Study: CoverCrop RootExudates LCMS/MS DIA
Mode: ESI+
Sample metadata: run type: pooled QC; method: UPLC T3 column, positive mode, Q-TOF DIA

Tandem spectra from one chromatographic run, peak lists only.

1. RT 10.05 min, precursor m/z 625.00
m/z (Th) | Relative
----- | -----
84.960 | 241
98.962 | 276
100.076 | 192
124.087 | 103
201.047 | 375
227.202 | 154
279.094 | 386
301.076 | 151
319.224 | 169
339.156 | 122
365.146 | 237
371.163 | 1000
372.167 | 151
406.173 | 95
424.145 | 125
459.329 | 262
503.355 | 110
619.403 | 125

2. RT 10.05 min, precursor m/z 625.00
m/z (Th) | Relative
----- | -----
84.960 | 249
98.962 | 332
100.076 | 188
100.957 | 107
124.088 | 113
201.047 | 388
227.201 | 134
279.094 | 383
301.076 | 168
319.224 | 175
339.159 | 118
365.146 | 266
371.163 | 1000
372.168 | 186
406.172 | 118
424.146 | 159
459.328 | 174
503.356 | 146

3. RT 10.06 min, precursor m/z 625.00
m/z (Th) | Relative
----- | -----
84.960 | 240
98.962 | 311
100.076 | 192
100.958 | 108
124.087 | 121
201.047 | 404
227.201 | 122
279.094 | 399
301.076 | 157
319.225 | 170
321.240 | 82
365.146 | 258
371.163 | 1000
372.168 | 173
406.174 | 95
424.145 | 125
459.329 | 126
503.357 | 179

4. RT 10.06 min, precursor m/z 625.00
m/z (Th) | Relative
----- | -----
84.960 | 244
98.962 | 344
100.076 | 192
100.957 | 104
124.086 | 108
124.964 | 94
201.047 | 356
227.201 | 127
279.094 | 416
301.075 | 129
319.224 | 183
365.146 | 242
371.163 | 1000
372.167 | 156
406.173 | 93
424.144 | 126
459.329 | 97
503.356 | 251

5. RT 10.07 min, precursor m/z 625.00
m/z (Th) | Relative
----- | -----
84.960 | 280
98.962 | 325
100.076 | 231
100.957 | 156
124.087 | 109
124.965 | 102
201.046 | 384
227.201 | 105
279.094 | 365
301.075 | 155
319.224 | 177
321.238 | 84
365.146 | 234
371.163 | 1000
372.167 | 151
406.173 | 82
424.145 | 135
503.355 | 215

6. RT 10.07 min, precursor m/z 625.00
m/z (Th) | Relative
----- | -----
84.960 | 288
98.961 | 346
100.076 | 234
100.957 | 115
124.087 | 146
201.047 | 420
279.094 | 439
301.076 | 190
319.224 | 154
321.240 | 104
365.145 | 224
371.163 | 1000
372.167 | 133
406.173 | 107
424.146 | 142
503.357 | 174
527.261 | 118
547.380 | 132

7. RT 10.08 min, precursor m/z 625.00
m/z (Th) | Relative
----- | -----
69.994 | 103
84.960 | 318
98.962 | 392
100.076 | 227
100.957 | 146
124.088 | 146
124.965 | 109
201.047 | 432
279.094 | 507
301.076 | 206
319.225 | 164
365.146 | 238
371.163 | 1000
372.167 | 166
424.146 | 114
503.357 | 199
527.263 | 152
547.381 | 160

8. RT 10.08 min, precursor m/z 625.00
m/z (Th) | Relative
----- | -----
69.994 | 115
84.960 | 364
98.962 | 411
100.076 | 250
100.958 | 161
124.088 | 134
124.965 | 125
201.047 | 511
279.094 | 557
301.076 | 221
319.223 | 193
365.145 | 239
371.163 | 1000
372.166 | 151
424.146 | 121
503.356 | 112
527.262 | 178
547.383 | 245

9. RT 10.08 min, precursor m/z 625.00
m/z (Th) | Relative
----- | -----
69.994 | 116
84.960 | 375
98.962 | 487
100.076 | 267
100.957 | 169
124.087 | 169
124.963 | 117
201.047 | 460
279.094 | 518
301.076 | 186
319.224 | 167
321.240 | 109
365.145 | 251
371.163 | 1000
372.167 | 171
424.144 | 115
527.262 | 199
547.382 | 250

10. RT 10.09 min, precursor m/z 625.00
m/z (Th) | Relative
----- | -----
69.994 | 146
84.960 | 363
98.962 | 489
100.076 | 288
100.957 | 162
124.087 | 167
124.965 | 149
201.047 | 573
279.094 | 604
301.075 | 193
319.225 | 222
365.147 | 263
371.164 | 1000
372.167 | 182
424.147 | 141
527.262 | 251
547.383 | 270
591.406 | 153

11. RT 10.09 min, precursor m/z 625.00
m/z (Th) | Relative
----- | -----
69.994 | 156
84.960 | 356
98.961 | 472
100.076 | 287
100.957 | 180
124.088 | 175
124.965 | 178
201.047 | 634
279.094 | 652
301.076 | 226
319.225 | 218
321.238 | 122
365.145 | 236
371.163 | 1000
372.167 | 191
527.263 | 250
547.383 | 196
591.408 | 185

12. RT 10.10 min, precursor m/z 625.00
m/z (Th) | Relative
----- | -----
69.994 | 154
84.960 | 366
98.962 | 465
100.076 | 320
100.957 | 168
124.087 | 175
124.965 | 149
201.046 | 610
279.094 | 680
301.076 | 220
319.223 | 238
365.147 | 295
371.163 | 1000
372.167 | 163
443.207 | 128
527.261 | 358
547.383 | 156
591.407 | 221

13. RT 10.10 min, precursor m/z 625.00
m/z (Th) | Relative
----- | -----
69.993 | 150
84.960 | 409
98.962 | 537
100.076 | 314
100.957 | 197
124.087 | 191
124.965 | 156
201.047 | 558
279.093 | 607
301.076 | 230
319.225 | 185
321.241 | 141
365.147 | 284
371.163 | 1000
372.167 | 199
443.208 | 175
527.262 | 402
591.409 | 234

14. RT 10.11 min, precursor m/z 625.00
m/z (Th) | Relative
----- | -----
69.994 | 133
84.960 | 375
98.961 | 454
100.076 | 287
100.957 | 196
124.087 | 163
124.965 | 151
201.047 | 599
229.142 | 126
279.094 | 622
301.074 | 232
319.225 | 237
365.145 | 267
371.163 | 1000
372.165 | 158
443.205 | 192
527.262 | 446
591.404 | 155

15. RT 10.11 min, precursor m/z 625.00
m/z (Th) | Relative
----- | -----
69.994 | 120
84.960 | 412
98.962 | 524
100.076 | 272
100.957 | 178
124.087 | 182
124.965 | 182
201.047 | 581
279.094 | 554
301.076 | 212
319.223 | 211
365.146 | 225
371.163 | 1000
372.167 | 147
443.206 | 209
527.262 | 485
528.264 | 129
591.410 | 132

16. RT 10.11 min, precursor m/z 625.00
m/z (Th) | Relative
----- | -----
69.994 | 138
84.960 | 405
98.961 | 536
98.984 | 144
100.076 | 333
100.957 | 191
124.087 | 167
124.965 | 159
201.047 | 598
279.094 | 652
301.076 | 249
317.185 | 138
319.225 | 226
365.146 | 277
371.163 | 1000
372.165 | 148
443.206 | 229
527.261 | 425

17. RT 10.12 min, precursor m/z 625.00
m/z (Th) | Relative
----- | -----
69.994 | 146
84.960 | 398
98.962 | 549
100.076 | 327
100.957 | 187
124.086 | 175
124.965 | 149
201.047 | 582
229.142 | 113
279.094 | 600
301.076 | 250
319.225 | 234
341.266 | 164
365.145 | 277
371.163 | 1000
372.163 | 136
443.206 | 205
527.261 | 471

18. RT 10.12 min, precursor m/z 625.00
m/z (Th) | Relative
----- | -----
69.994 | 170
84.960 | 432
98.962 | 567
100.076 | 360
100.958 | 216
124.089 | 206
124.965 | 190
201.047 | 800
229.142 | 155
279.094 | 752
301.076 | 300
319.224 | 227
341.267 | 202
365.146 | 264
371.163 | 1000
372.168 | 208
443.209 | 259
527.262 | 425

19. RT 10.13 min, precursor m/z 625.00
m/z (Th) | Relative
----- | -----
69.994 | 153
84.960 | 427
98.962 | 568
100.076 | 340
100.957 | 201
124.086 | 142
124.965 | 201
201.047 | 600
279.094 | 630
301.076 | 229
319.225 | 273
341.267 | 202
365.146 | 285
371.163 | 1000
372.166 | 211
443.207 | 277
527.262 | 453
528.268 | 128

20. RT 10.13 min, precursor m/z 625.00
m/z (Th) | Relative
----- | -----
69.994 | 185
84.960 | 380
98.962 | 573
100.076 | 334
100.957 | 190
124.087 | 212
124.964 | 149
201.047 | 663
229.141 | 138
279.093 | 691
301.075 | 294
319.225 | 263
341.267 | 239
365.143 | 233
371.163 | 1000
372.167 | 178
443.205 | 263
527.262 | 389

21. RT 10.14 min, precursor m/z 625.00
m/z (Th) | Relative
----- | -----
69.994 | 162
84.960 | 423
98.962 | 556
100.076 | 391
100.957 | 205
124.087 | 203
124.964 | 150
201.047 | 676
279.095 | 689
280.098 | 155
301.076 | 281
319.225 | 227
341.267 | 225
365.147 | 259
371.163 | 1000
372.167 | 200
443.207 | 210
527.262 | 350

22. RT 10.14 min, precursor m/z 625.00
m/z (Th) | Relative
----- | -----
69.994 | 169
84.960 | 405
98.962 | 599
100.076 | 323
100.958 | 216
124.088 | 210
124.965 | 165
201.047 | 639
279.094 | 674
301.076 | 241
319.225 | 224
341.267 | 223
365.146 | 286
371.163 | 1000
372.168 | 172
375.251 | 142
443.207 | 175
527.262 | 310

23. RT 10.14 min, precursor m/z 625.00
m/z (Th) | Relative
----- | -----
69.993 | 117
84.960 | 354
98.962 | 558
100.076 | 310
100.957 | 193
124.087 | 145
124.965 | 164
201.047 | 586
279.094 | 603
301.076 | 250
319.224 | 221
341.267 | 209
365.147 | 248
371.163 | 1000
372.166 | 165
375.250 | 118
443.207 | 140
527.263 | 297

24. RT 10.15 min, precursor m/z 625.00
m/z (Th) | Relative
----- | -----
69.993 | 119
84.960 | 387
98.962 | 593
100.076 | 321
100.956 | 185
124.087 | 172
124.964 | 172
201.047 | 605
229.140 | 101
279.093 | 632
301.076 | 227
319.224 | 215
341.266 | 251
365.146 | 264
371.163 | 1000
372.167 | 153
375.251 | 192
527.262 | 301

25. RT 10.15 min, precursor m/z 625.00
m/z (Th) | Relative
----- | -----
69.994 | 134
84.960 | 394
98.962 | 561
100.076 | 339
100.957 | 210
124.087 | 174
124.965 | 173
201.047 | 631
229.142 | 117
279.094 | 647
301.076 | 267
319.223 | 242
341.266 | 231
365.147 | 278
371.163 | 1000
372.167 | 166
375.252 | 160
527.263 | 299

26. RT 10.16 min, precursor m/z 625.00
m/z (Th) | Relative
----- | -----
69.994 | 137
84.960 | 405
98.961 | 568
100.076 | 298
100.957 | 188
124.087 | 182
124.965 | 141
201.047 | 590
242.250 | 115
279.094 | 620
301.076 | 283
319.225 | 227
341.267 | 225
365.145 | 290
371.163 | 1000
372.166 | 125
375.251 | 166
527.263 | 260

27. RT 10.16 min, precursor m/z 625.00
m/z (Th) | Relative
----- | -----
69.993 | 139
84.960 | 402
98.962 | 558
100.076 | 301
100.957 | 208
124.087 | 170
124.965 | 159
201.046 | 522
229.142 | 120
279.094 | 605
301.076 | 252
319.225 | 231
341.265 | 228
365.145 | 299
371.164 | 1000
372.167 | 184
375.251 | 144
527.262 | 220

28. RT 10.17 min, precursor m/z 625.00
m/z (Th) | Relative
----- | -----
69.994 | 154
84.960 | 386
98.962 | 554
100.076 | 290
100.957 | 177
124.087 | 147
124.965 | 173
201.047 | 647
229.142 | 141
279.094 | 619
301.075 | 301
319.225 | 212
341.266 | 203
365.147 | 278
371.163 | 1000
372.167 | 151
375.252 | 150
527.262 | 208

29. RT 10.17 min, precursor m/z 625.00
m/z (Th) | Relative
----- | -----
69.994 | 176
84.960 | 408
98.962 | 619
100.076 | 359
100.957 | 210
124.965 | 182
201.047 | 602
229.140 | 141
279.094 | 608
301.076 | 261
319.224 | 253
341.267 | 201
365.147 | 259
371.164 | 1000
372.168 | 186
375.250 | 161
419.278 | 195
527.263 | 191

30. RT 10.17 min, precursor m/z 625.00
m/z (Th) | Relative
----- | -----
69.994 | 165
84.960 | 441
98.961 | 666
100.076 | 394
100.957 | 238
124.087 | 222
124.964 | 190
201.046 | 701
279.094 | 702
301.076 | 335
319.224 | 273
341.267 | 274
355.281 | 206
365.146 | 297
371.163 | 1000
372.168 | 179
419.278 | 277
527.264 | 207

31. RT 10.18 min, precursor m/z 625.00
m/z (Th) | Relative
----- | -----
69.994 | 169
84.960 | 500
98.962 | 744
100.076 | 393
100.958 | 254
124.087 | 246
124.964 | 172
201.047 | 667
279.094 | 739
301.075 | 303
319.225 | 322
341.268 | 251
355.282 | 249
365.145 | 230
371.163 | 1000
372.167 | 188
419.278 | 339
527.264 | 225

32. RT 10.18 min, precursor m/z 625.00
m/z (Th) | Relative
----- | -----
69.994 | 171
84.960 | 484
98.962 | 689
100.076 | 435
100.957 | 286
124.087 | 222
124.966 | 225
201.047 | 627
279.094 | 698
301.076 | 274
319.224 | 277
341.267 | 185
355.283 | 259
365.146 | 249
371.164 | 1000
372.167 | 144
419.278 | 351
527.262 | 231

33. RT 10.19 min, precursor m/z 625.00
m/z (Th) | Relative
----- | -----
69.994 | 243
84.960 | 607
98.962 | 909
100.076 | 566
100.957 | 319
124.087 | 324
124.965 | 241
201.047 | 934
279.094 | 851
280.097 | 200
301.076 | 380
319.225 | 436
341.269 | 257
355.282 | 339
365.145 | 279
371.163 | 1000
419.278 | 596
527.262 | 351

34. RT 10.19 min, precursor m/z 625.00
m/z (Th) | Relative
----- | -----
69.993 | 242
84.960 | 562
98.962 | 862
100.076 | 529
100.957 | 308
124.087 | 278
124.964 | 266
201.047 | 901
229.142 | 185
279.094 | 960
301.075 | 370
319.224 | 322
355.283 | 392
365.146 | 234
371.163 | 1000
419.277 | 552
463.303 | 235
527.263 | 462

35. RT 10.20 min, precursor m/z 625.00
m/z (Th) | Relative
----- | -----
69.994 | 322
84.960 | 615
98.962 | 894
100.076 | 427
100.957 | 341
124.086 | 325
124.965 | 274
201.047 | 1000
229.142 | 219
279.093 | 989
301.077 | 480
319.224 | 346
355.282 | 327
365.146 | 232
371.164 | 842
419.276 | 570
463.305 | 196
527.261 | 430

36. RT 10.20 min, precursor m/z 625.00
m/z (Th) | Relative
----- | -----
69.993 | 272
84.960 | 580
98.961 | 942
100.076 | 531
100.957 | 336
124.087 | 316
124.965 | 244
201.047 | 928
229.142 | 217
279.094 | 1000
280.098 | 206
301.075 | 333
319.224 | 389
355.281 | 278
371.164 | 753
419.278 | 578
463.303 | 345
527.263 | 449

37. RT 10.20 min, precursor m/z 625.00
m/z (Th) | Relative
----- | -----
69.995 | 298
84.960 | 698
98.962 | 1000
100.075 | 503
100.958 | 346
124.087 | 313
124.965 | 332
201.047 | 970
229.140 | 201
279.094 | 988
301.076 | 390
319.225 | 402
355.281 | 222
365.146 | 190
371.164 | 714
419.277 | 573
463.304 | 493
527.263 | 442

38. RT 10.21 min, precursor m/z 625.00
m/z (Th) | Relative
----- | -----
69.994 | 235
84.960 | 561
98.962 | 820
100.077 | 541
100.957 | 335
124.087 | 281
124.965 | 268
201.047 | 909
229.141 | 184
279.094 | 1000
280.098 | 189
301.077 | 408
319.225 | 356
371.164 | 515
388.395 | 249
419.278 | 539
463.304 | 569
527.265 | 322

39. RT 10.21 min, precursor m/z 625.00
m/z (Th) | Relative
----- | -----
69.993 | 203
84.960 | 469
91.055 | 208
98.962 | 773
100.076 | 412
100.958 | 275
124.087 | 224
124.965 | 196
201.047 | 738
279.093 | 682
296.332 | 223
301.076 | 290
319.224 | 304
371.165 | 347
388.394 | 1000
389.398 | 260
419.278 | 338
463.302 | 492

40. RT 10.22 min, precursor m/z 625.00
m/z (Th) | Relative
----- | -----
69.994 | 58
84.960 | 144
91.054 | 153
98.962 | 226
100.076 | 115
100.957 | 76
124.087 | 67
124.964 | 57
201.046 | 215
279.094 | 263
296.331 | 269
301.076 | 102
319.224 | 93
371.164 | 104
388.394 | 1000
389.397 | 295
419.277 | 82
463.303 | 156

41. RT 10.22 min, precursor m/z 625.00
m/z (Th) | Relative
----- | -----
84.960 | 62
91.055 | 131
98.962 | 93
100.076 | 50
201.046 | 99
279.094 | 107
296.332 | 252
297.335 | 46
371.165 | 47
388.394 | 1000
389.397 | 280
463.303 | 75

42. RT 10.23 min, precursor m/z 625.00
m/z (Th) | Relative
----- | -----
91.054 | 126
98.962 | 53
201.047 | 56
279.093 | 59
296.332 | 257
297.335 | 49
388.394 | 1000
389.398 | 279
463.303 | 45

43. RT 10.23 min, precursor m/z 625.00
m/z (Th) | Relative
----- | -----
91.054 | 120
98.962 | 42
201.047 | 40
279.094 | 41
296.332 | 251
297.335 | 51
388.394 | 1000
389.397 | 286

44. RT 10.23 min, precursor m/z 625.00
m/z (Th) | Relative
----- | -----
91.055 | 111
296.332 | 249
297.335 | 49
388.394 | 1000
389.398 | 285

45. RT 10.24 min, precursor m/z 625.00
m/z (Th) | Relative
----- | -----
91.054 | 115
98.962 | 45
201.047 | 44
279.094 | 41
296.332 | 245
297.335 | 45
388.394 | 1000
389.398 | 278

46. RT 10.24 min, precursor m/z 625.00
m/z (Th) | Relative
----- | -----
91.055 | 108
98.962 | 50
201.046 | 49
279.093 | 46
296.331 | 248
297.334 | 49
388.394 | 1000
389.398 | 278
507.330 | 46

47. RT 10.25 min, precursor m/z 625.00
m/z (Th) | Relative
----- | -----
84.960 | 47
91.055 | 123
98.962 | 65
100.076 | 41
201.047 | 62
279.094 | 74
296.332 | 233
297.335 | 45
388.394 | 1000
389.398 | 280
507.329 | 65
551.355 | 46

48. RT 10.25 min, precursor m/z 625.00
m/z (Th) | Relative
----- | -----
84.960 | 64
91.055 | 127
98.962 | 95
100.076 | 58
201.047 | 98
279.094 | 106
296.332 | 228
297.336 | 42
319.225 | 44
388.394 | 1000
389.398 | 269
467.206 | 55
507.330 | 87
551.356 | 68
595.382 | 50

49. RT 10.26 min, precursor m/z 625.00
m/z (Th) | Relative
----- | -----
84.960 | 112
91.055 | 126
98.962 | 162
100.076 | 88
100.958 | 68
124.088 | 55
124.965 | 45
201.047 | 149
279.094 | 153
296.332 | 236
301.077 | 71
319.225 | 67
388.394 | 1000
389.398 | 268
467.206 | 96
507.329 | 152
551.356 | 124
595.380 | 87

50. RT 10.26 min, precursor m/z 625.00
m/z (Th) | Relative
----- | -----
84.960 | 150
91.055 | 151
98.962 | 268
100.076 | 143
100.957 | 88
124.087 | 86
124.966 | 76
201.047 | 249
279.095 | 278
296.331 | 217
301.075 | 114
319.226 | 107
388.395 | 1000
389.397 | 264
467.206 | 139
507.329 | 187
551.357 | 224
595.383 | 192

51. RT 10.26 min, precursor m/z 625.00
m/z (Th) | Relative
----- | -----
84.960 | 233
91.054 | 176
98.962 | 388
100.076 | 215
100.957 | 122
124.087 | 116
201.047 | 329
279.093 | 356
296.332 | 227
301.076 | 149
319.225 | 159
371.162 | 131
388.394 | 1000
389.398 | 249
467.205 | 227
507.329 | 255
551.355 | 336
595.383 | 312

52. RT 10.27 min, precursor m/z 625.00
m/z (Th) | Relative
----- | -----
69.994 | 162
84.960 | 339
91.054 | 161
98.962 | 544
100.076 | 319
100.957 | 193
201.047 | 661
279.094 | 652
296.332 | 249
301.077 | 264
319.225 | 208
371.163 | 201
388.394 | 1000
389.398 | 273
467.206 | 332
507.331 | 323
551.356 | 450
595.381 | 456

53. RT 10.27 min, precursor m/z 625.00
m/z (Th) | Relative
----- | -----
69.994 | 230
84.960 | 430
91.055 | 227
98.962 | 803
100.076 | 425
100.957 | 252
124.088 | 235
201.047 | 822
279.094 | 819
301.076 | 303
319.225 | 334
371.164 | 309
388.395 | 1000
389.398 | 251
467.206 | 508
507.329 | 344
551.354 | 623
595.382 | 653

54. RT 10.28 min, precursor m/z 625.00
m/z (Th) | Relative
----- | -----
69.995 | 233
84.960 | 527
98.962 | 956
100.076 | 480
100.958 | 363
124.087 | 285
124.965 | 282
201.047 | 923
279.094 | 1000
301.076 | 388
319.225 | 377
371.164 | 500
388.394 | 928
389.398 | 243
467.207 | 617
507.329 | 315
551.356 | 606
595.383 | 812

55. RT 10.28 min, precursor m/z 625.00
m/z (Th) | Relative
----- | -----
69.993 | 230
84.960 | 504
98.962 | 908
100.076 | 454
100.957 | 279
124.087 | 302
124.965 | 236
201.047 | 810
279.094 | 1000
301.077 | 391
311.256 | 226
319.224 | 351
371.163 | 634
388.394 | 748
467.206 | 517
551.357 | 513
595.382 | 761
596.386 | 205

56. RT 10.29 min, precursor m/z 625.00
m/z (Th) | Relative
----- | -----
69.994 | 220
84.960 | 616
98.962 | 884
100.076 | 507
100.958 | 365
124.087 | 292
124.965 | 283
201.047 | 928
279.094 | 1000
301.076 | 389
311.257 | 246
319.225 | 387
371.163 | 794
388.393 | 602
467.205 | 506
551.353 | 384
595.381 | 735
596.385 | 243

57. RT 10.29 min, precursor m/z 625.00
m/z (Th) | Relative
----- | -----
69.994 | 288
84.960 | 544
98.962 | 947
100.076 | 598
100.958 | 408
124.087 | 340
124.965 | 290
201.047 | 1000
279.094 | 968
301.075 | 351
311.256 | 317
319.225 | 380
365.147 | 257
371.163 | 961
388.394 | 571
467.205 | 476
551.357 | 340
595.382 | 709

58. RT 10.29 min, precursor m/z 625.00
m/z (Th) | Relative
----- | -----
84.960 | 550
98.962 | 934
100.076 | 489
100.958 | 388
124.087 | 292
124.964 | 222
201.047 | 903
228.233 | 279
279.094 | 1000
301.077 | 393
311.255 | 267
319.226 | 423
365.146 | 278
371.163 | 999
388.394 | 413
467.205 | 399
551.354 | 267
595.380 | 485

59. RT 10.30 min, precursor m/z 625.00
m/z (Th) | Relative
----- | -----
84.960 | 528
98.962 | 860
100.076 | 480
100.957 | 341
124.087 | 311
124.965 | 296
201.047 | 883
228.233 | 329
279.093 | 962
301.076 | 417
319.225 | 345
340.394 | 411
365.147 | 270
371.163 | 1000
388.395 | 335
467.206 | 299
551.352 | 260
595.381 | 316

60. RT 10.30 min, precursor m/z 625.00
m/z (Th) | Relative
----- | -----
84.960 | 392
98.962 | 780
100.076 | 358
100.958 | 317
124.086 | 237
124.964 | 202
201.047 | 677
228.232 | 280
279.094 | 863
301.076 | 346
311.256 | 198
319.225 | 285
340.394 | 641
365.145 | 289
371.163 | 1000
388.395 | 289
467.205 | 199
595.377 | 253

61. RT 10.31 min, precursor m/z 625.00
m/z (Th) | Relative
----- | -----
69.993 | 200
84.960 | 424
98.962 | 725
100.076 | 354
100.957 | 243
124.086 | 225
124.965 | 213
201.047 | 668
228.233 | 273
279.093 | 722
301.076 | 305
319.225 | 300
340.394 | 963
341.397 | 237
365.145 | 254
371.163 | 1000
388.394 | 242
595.377 | 188

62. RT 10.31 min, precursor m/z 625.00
m/z (Th) | Relative
----- | -----
84.960 | 329
98.962 | 569
100.076 | 338
100.958 | 234
124.087 | 182
124.965 | 189
201.047 | 662
228.233 | 189
279.094 | 740
301.077 | 269
319.225 | 217
340.394 | 1000
341.398 | 222
355.283 | 146
365.147 | 234
371.163 | 791
388.395 | 164
595.376 | 144

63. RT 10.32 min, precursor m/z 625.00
m/z (Th) | Relative
----- | -----
69.993 | 127
84.960 | 271
98.962 | 514
100.076 | 291
100.957 | 180
124.088 | 176
124.965 | 151
201.047 | 503
228.233 | 142
279.094 | 559
301.076 | 251
319.225 | 193
340.394 | 1000
341.398 | 225
355.281 | 172
365.146 | 187
371.163 | 716
372.166 | 130

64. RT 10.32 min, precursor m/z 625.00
m/z (Th) | Relative
----- | -----
69.994 | 126
84.960 | 240
98.962 | 506
100.076 | 250
100.957 | 191
124.087 | 142
124.965 | 169
201.046 | 484
279.094 | 530
301.076 | 223
319.225 | 169
340.394 | 1000
341.399 | 224
355.284 | 193
365.146 | 187
371.164 | 713
372.166 | 114
388.395 | 118

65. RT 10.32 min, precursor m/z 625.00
m/z (Th) | Relative
----- | -----
69.994 | 136
84.960 | 275
98.962 | 499
100.076 | 237
100.957 | 181
124.087 | 144
124.965 | 161
201.047 | 499
279.094 | 509
301.075 | 167
319.224 | 206
340.394 | 1000
341.267 | 153
341.398 | 233
355.282 | 254
365.147 | 186
371.164 | 703
372.167 | 117

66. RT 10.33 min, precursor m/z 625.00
m/z (Th) | Relative
----- | -----
69.994 | 134
84.960 | 307
98.962 | 528
100.075 | 255
100.957 | 169
124.086 | 156
124.965 | 150
201.047 | 453
279.094 | 481
301.075 | 195
319.226 | 197
340.394 | 1000
341.266 | 200
341.399 | 195
355.282 | 271
365.147 | 190
371.163 | 702
376.320 | 178

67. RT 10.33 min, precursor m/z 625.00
m/z (Th) | Relative
----- | -----
69.993 | 173
84.960 | 421
98.961 | 617
100.076 | 340
100.957 | 219
124.087 | 216
124.965 | 205
201.047 | 627
279.094 | 596
301.077 | 235
319.226 | 211
340.394 | 1000
341.267 | 336
341.399 | 209
355.282 | 347
365.145 | 188
371.163 | 798
376.319 | 421

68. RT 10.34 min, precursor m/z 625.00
m/z (Th) | Relative
----- | -----
84.960 | 375
98.962 | 703
100.076 | 413
100.958 | 267
124.087 | 210
124.965 | 208
201.047 | 673
279.093 | 736
301.075 | 265
319.224 | 215
340.394 | 1000
341.265 | 331
341.400 | 227
355.282 | 408
365.147 | 225
371.163 | 788
376.319 | 542
479.263 | 300

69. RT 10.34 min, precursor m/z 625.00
m/z (Th) | Relative
----- | -----
69.994 | 277
84.960 | 474
98.962 | 933
100.076 | 478
100.957 | 306
124.087 | 307
124.966 | 248
201.047 | 871
279.094 | 898
301.075 | 356
311.256 | 271
319.224 | 296
340.394 | 1000
341.266 | 525
355.283 | 447
371.163 | 857
376.319 | 867
479.263 | 639

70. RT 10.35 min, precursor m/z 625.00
m/z (Th) | Relative
----- | -----
84.960 | 530
98.962 | 942
100.076 | 498
100.957 | 409
124.087 | 282
124.965 | 272
201.046 | 797
279.095 | 924
301.076 | 396
311.256 | 318
318.163 | 275
319.224 | 279
340.394 | 832
341.266 | 477
355.282 | 509
371.163 | 856
376.319 | 884
479.263 | 1000

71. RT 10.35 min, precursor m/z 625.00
m/z (Th) | Relative
----- | -----
84.960 | 369
98.962 | 605
100.076 | 396
100.957 | 229
124.087 | 219
201.047 | 633
279.094 | 675
301.075 | 267
318.164 | 250
319.224 | 224
340.395 | 448
341.266 | 371
355.283 | 354
371.164 | 499
376.319 | 593
385.293 | 255
479.263 | 1000
480.266 | 265

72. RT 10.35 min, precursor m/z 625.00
m/z (Th) | Relative
----- | -----
84.960 | 299
98.962 | 518
100.076 | 283
100.958 | 182
124.965 | 179
156.055 | 181
201.046 | 457
279.094 | 517
301.076 | 202
318.163 | 274
340.394 | 330
341.266 | 282
355.283 | 221
371.162 | 320
376.319 | 357
385.292 | 271
479.263 | 1000
480.267 | 259

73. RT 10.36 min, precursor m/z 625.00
m/z (Th) | Relative
----- | -----
84.960 | 250
98.962 | 448
100.076 | 237
100.957 | 157
156.055 | 150
201.047 | 423
279.094 | 430
301.075 | 155
311.255 | 149
318.163 | 265
340.393 | 206
341.266 | 208
355.282 | 195
371.163 | 221
376.319 | 218
385.293 | 335
479.262 | 1000
480.265 | 272

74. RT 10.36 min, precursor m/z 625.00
m/z (Th) | Relative
----- | -----
84.960 | 203
98.962 | 451
100.076 | 240
100.957 | 150
124.088 | 151
156.055 | 151
201.046 | 399
279.094 | 425
301.077 | 159
318.162 | 254
340.393 | 192
341.266 | 238
355.283 | 185
367.139 | 159
371.162 | 185
385.292 | 484
479.262 | 1000
480.264 | 264
